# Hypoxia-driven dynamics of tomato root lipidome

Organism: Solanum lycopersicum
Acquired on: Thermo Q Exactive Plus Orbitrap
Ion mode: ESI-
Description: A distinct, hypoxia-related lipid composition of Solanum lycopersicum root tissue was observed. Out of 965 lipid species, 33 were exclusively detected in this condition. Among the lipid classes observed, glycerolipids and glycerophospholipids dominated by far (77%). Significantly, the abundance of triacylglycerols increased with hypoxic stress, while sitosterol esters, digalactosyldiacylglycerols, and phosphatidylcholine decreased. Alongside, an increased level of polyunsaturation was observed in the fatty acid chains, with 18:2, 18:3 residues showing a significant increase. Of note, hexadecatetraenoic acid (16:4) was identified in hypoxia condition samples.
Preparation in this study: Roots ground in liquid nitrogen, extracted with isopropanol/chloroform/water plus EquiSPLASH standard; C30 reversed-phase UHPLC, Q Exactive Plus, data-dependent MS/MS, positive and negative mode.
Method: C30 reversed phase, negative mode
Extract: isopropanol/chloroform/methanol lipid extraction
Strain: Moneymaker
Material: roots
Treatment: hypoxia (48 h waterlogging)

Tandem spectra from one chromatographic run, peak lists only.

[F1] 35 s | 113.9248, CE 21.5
above 70% of base peak | 113.9248
10-30% | 68.9943 69.9975 97.9297 70.0284
below 10% | 70.0327 86.0849 82.9178

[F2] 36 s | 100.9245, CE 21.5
above 70% of base peak | 100.9245
below 10% | 64.0872

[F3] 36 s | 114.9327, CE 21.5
above 70% of base peak | 114.9326
30-70% | 99.9243
below 10% | 68.9942 97.9297

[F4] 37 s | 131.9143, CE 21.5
above 70% of base peak | 115.9193
10-30% | 99.9244
below 10% | 100.9320 70.7516 70.7474

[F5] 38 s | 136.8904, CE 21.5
above 70% of base peak | 136.8905
10-30% | 71.0990
below 10% | 93.0331 119.1134

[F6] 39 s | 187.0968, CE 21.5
above 70% of base peak | 187.0967
30-70% | 125.0957 113.9249
10-30% | 98.9378 142.9270 99.9243
below 10% | 97.9300 126.0986 158.8923

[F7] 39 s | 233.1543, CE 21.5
above 70% of base peak | 233.1542
below 10% | 70.9228 70.9270 83.0487 136.8463

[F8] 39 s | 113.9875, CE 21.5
above 70% of base peak | 69.9011
30-70% | 69.9975 68.9943 97.9297
10-30% | 113.9875

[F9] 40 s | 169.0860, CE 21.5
above 70% of base peak | 125.0958
30-70% | 169.0859
10-30% | 134.8935
below 10% | 97.0649 71.0488 151.1214

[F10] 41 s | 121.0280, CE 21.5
above 70% of base peak | 121.0281
30-70% | 70.9434
below 10% | 83.3420 77.6886 62.6293 69.5330 70.7877

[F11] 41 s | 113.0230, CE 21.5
above 70% of base peak | 68.9942

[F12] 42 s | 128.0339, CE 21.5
above 70% of base peak | 128.0339
10-30% | 123.9915 57.9859 50.0482
